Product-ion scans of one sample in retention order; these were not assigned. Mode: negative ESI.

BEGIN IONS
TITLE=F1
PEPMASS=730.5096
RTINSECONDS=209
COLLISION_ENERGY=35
91.0220 22
100.9336 26
115.9207 9
142.8328 6
149.0097 31
158.9756 29
165.0410 100
166.0402 17
223.0287 32
224.0277 9
239.0596 14
240.0605 7
282.2514 7
303.0751 7
375.2379 9
462.2878 44
552.3381 39
585.5226 6
594.3855 33
600.1556 6
684.4359 69
703.0160 7
END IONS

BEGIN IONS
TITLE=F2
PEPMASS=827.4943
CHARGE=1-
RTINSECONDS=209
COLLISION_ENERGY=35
100.9329 85
115.9199 33
158.9744 100
165.9371 14
286.2971 14
301.0890 17
472.7821 15
492.0308 16
END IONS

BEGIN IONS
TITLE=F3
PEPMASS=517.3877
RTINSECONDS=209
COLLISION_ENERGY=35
87.9487 25
105.9889 21
112.9850 79
164.0472 29
244.8865 24
251.9200 25
262.1319 21
413.3383 31
419.3495 30
517.3879 100
END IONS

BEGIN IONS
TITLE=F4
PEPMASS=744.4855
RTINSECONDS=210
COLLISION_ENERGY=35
93.0732 43
97.0761 43
105.1286 48
123.0814 77
136.9420 61
181.7881 79
280.3043 78
302.0650 77
351.7465 78
425.4344 88
437.2596 100
546.5831 96
END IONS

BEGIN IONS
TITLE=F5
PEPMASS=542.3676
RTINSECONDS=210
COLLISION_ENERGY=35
82.4831 9
112.3471 9
115.1717 10
147.4230 9
149.9724 9
153.7712 9
154.4361 9
169.6797 9
173.4063 100
189.6542 9
273.3930 11
326.3903 10
347.6221 12
408.3196 11
END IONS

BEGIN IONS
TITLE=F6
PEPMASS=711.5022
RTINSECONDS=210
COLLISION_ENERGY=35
100.9335 72
138.9089 81
206.7677 70
209.1181 89
218.0989 70
238.1757 72
281.2478 100
281.9791 68
532.8157 79
688.5931 64
END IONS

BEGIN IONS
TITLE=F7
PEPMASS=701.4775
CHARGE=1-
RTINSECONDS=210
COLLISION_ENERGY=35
148.1021 96
299.0969 89
377.8378 95
425.4215 94
542.0662 100
550.7034 94
685.8549 96
END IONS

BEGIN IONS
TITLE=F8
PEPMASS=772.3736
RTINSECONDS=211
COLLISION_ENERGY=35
98.9004 10
100.9329 70
100.9359 10
104.8588 9
115.9199 39
117.1379 13
133.1186 14
158.9744 100
209.8109 18
250.8389 17
337.1066 17
462.2850 50
499.4564 22
528.9735 23
548.4269 21
594.3812 70
726.4788 51
END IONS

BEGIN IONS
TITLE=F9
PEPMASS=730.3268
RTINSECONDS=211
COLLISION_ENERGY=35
91.0221 20
100.9337 23
115.9207 16
149.0099 27
150.0102 5
158.9757 18
165.0411 100
166.0397 8
223.0287 29
223.9723 6
224.0288 14
239.0598 15
283.2644 8
295.3638 6
462.2873 31
501.3100 6
552.3388 17
579.3174 6
594.3875 15
684.4357 22
END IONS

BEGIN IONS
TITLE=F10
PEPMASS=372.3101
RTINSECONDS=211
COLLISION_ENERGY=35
67.0488 89
111.1175 100
151.0785 77
192.0309 83
193.8876 87
244.9989 82
285.7733 94
END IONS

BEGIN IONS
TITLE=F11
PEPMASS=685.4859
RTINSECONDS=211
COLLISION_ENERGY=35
117.1147 57
183.0213 47
242.1042 51
258.3189 54
276.8371 52
333.2979 52
365.2480 61
366.0467 49
370.1832 50
465.3213 56
507.3180 100
521.2238 59
632.5758 50
END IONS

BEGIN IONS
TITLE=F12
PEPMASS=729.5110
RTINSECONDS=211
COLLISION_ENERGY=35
91.0220 19
118.8582 4
149.0097 32
165.0410 100
201.2525 4
223.0285 33
239.0597 12
257.9358 3
273.0919 4
281.2476 5
283.2649 5
388.4565 5
501.8500 4
533.3751 4
589.7689 4
END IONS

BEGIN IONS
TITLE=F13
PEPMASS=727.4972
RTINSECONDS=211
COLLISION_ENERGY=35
100.9338 55
112.9855 100
157.0662 48
190.2278 46
281.2487 96
301.2696 48
420.3311 53
647.5004 55
END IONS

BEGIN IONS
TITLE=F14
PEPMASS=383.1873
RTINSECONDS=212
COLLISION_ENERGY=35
84.0084 23
116.9278 35
166.8485 20
246.8835 32
301.3707 17
383.1880 100
END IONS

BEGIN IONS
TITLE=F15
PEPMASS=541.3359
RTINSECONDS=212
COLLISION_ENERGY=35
100.9330 43
115.0393 49
115.9199 35
158.9740 34
275.2051 33
323.2931 33
381.3362 46
407.3138 100
407.3494 37
435.3457 39
495.3656 37
END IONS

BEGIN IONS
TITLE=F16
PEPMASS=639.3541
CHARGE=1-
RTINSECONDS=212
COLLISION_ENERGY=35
85.9505 17
100.9330 100
114.0112 18
115.9200 45
122.8767 17
151.8039 19
158.9745 88
242.2168 21
361.0925 17
410.1989 20
438.7814 17
452.1312 18
END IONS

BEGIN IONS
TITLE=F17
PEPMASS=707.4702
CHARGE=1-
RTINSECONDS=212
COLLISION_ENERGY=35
127.0935 80
146.8508 96
149.8516 89
178.0086 89
204.9028 89
233.0661 80
623.1075 88
634.6749 100
END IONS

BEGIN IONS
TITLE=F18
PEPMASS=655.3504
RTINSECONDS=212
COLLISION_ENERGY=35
81.1042 17
96.8547 18
97.1250 18
100.9329 75
115.9201 51
134.9934 20
158.9745 100
445.4193 22
570.3445 19
575.7964 21
579.6423 20
END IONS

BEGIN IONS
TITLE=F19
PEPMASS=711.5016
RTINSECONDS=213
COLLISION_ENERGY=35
103.1348 42
261.0504 47
279.7453 44
281.2484 100
311.2230 46
444.1265 55
618.1896 59
682.8757 46
END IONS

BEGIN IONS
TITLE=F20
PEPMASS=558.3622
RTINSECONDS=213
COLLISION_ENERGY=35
89.0105 80
112.9524 89
123.0628 100
129.9689 81
213.0497 89
232.1656 82
END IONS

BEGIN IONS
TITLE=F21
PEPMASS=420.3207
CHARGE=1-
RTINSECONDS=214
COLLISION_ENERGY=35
89.0238 100
99.9925 26
124.9412 27
148.9562 34
150.1239 31
193.8957 29
247.9737 29
357.2805 41
END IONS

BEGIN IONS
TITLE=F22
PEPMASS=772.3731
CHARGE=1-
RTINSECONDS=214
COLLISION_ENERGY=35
90.0258 15
91.9108 14
100.9328 100
115.9198 63
123.1594 19
158.9746 85
184.1710 23
230.9223 34
352.4067 30
462.2832 60
564.2335 30
594.3807 85
726.4743 58
END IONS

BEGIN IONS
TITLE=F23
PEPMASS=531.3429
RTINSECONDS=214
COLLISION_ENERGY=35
127.0821 44
129.9432 46
174.9553 100
242.9417 61
245.1160 46
413.2913 45
426.2274 47
440.7158 51
444.0444 45
465.2741 44
522.7297 44
END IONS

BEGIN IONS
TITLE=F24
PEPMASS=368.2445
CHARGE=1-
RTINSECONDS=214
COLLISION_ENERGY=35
112.1186 10
156.9976 15
181.0341 13
183.0496 19
199.0444 35
224.0758 57
251.9985 15
266.0133 14
268.0656 23
296.0963 50
324.0915 100
END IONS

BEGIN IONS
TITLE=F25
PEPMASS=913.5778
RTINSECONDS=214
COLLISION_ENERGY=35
103.8470 6
111.0220 7
143.8932 7
173.0799 8
220.1244 10
257.1529 22
269.8879 9
310.0161 10
310.1411 10
375.0830 10
655.3604 12
794.6367 12
913.5794 100
END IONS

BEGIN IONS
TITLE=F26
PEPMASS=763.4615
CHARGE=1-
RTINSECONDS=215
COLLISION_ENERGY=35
92.0032 4
143.8291 7
157.9817 8
161.9303 8
183.1001 9
233.8894 9
279.7133 8
311.1485 26
326.9873 10
381.2264 100
627.5175 34
636.4465 10
673.9423 10
687.8865 9
701.1931 11
717.5685 26
END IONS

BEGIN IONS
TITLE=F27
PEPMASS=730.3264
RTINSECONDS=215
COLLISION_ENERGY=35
100.9335 57
115.9205 29
158.9752 41
165.0411 91
180.7961 22
223.0280 25
444.1539 20
462.2878 63
545.0920 21
552.2950 26
552.3396 69
594.3841 69
684.4352 100
696.9276 23
END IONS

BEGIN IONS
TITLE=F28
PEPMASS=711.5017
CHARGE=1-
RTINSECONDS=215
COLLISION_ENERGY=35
83.8776 54
138.1703 61
153.1495 77
281.2482 100
364.1950 60
385.0161 57
392.8976 56
446.1252 66
454.9964 67
502.3986 67
664.3294 62
680.1116 71
END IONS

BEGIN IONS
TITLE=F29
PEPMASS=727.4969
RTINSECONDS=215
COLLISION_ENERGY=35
87.1023 45
98.1109 45
112.9856 100
157.9609 57
189.0585 53
281.2477 69
334.3645 56
374.1776 61
378.7608 55
445.4392 53
475.8487 66
555.8990 65
END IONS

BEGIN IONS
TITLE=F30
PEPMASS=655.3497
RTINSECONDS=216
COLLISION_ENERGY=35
94.0311 19
100.0343 20
100.9330 100
115.9200 46
158.9751 43
220.1606 22
265.9823 23
290.3438 21
294.7439 21
355.7375 19
420.6837 21
END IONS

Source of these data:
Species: Homo sapiens
MS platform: Obitrap ID-X Tribrid
Clinical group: deceased body donor
Decomposition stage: Fresh
Material: tibial bone
Method: HILIC, negative ESI, metabolomics
Time: 2-10 days (fresh, pre-placement)
Project: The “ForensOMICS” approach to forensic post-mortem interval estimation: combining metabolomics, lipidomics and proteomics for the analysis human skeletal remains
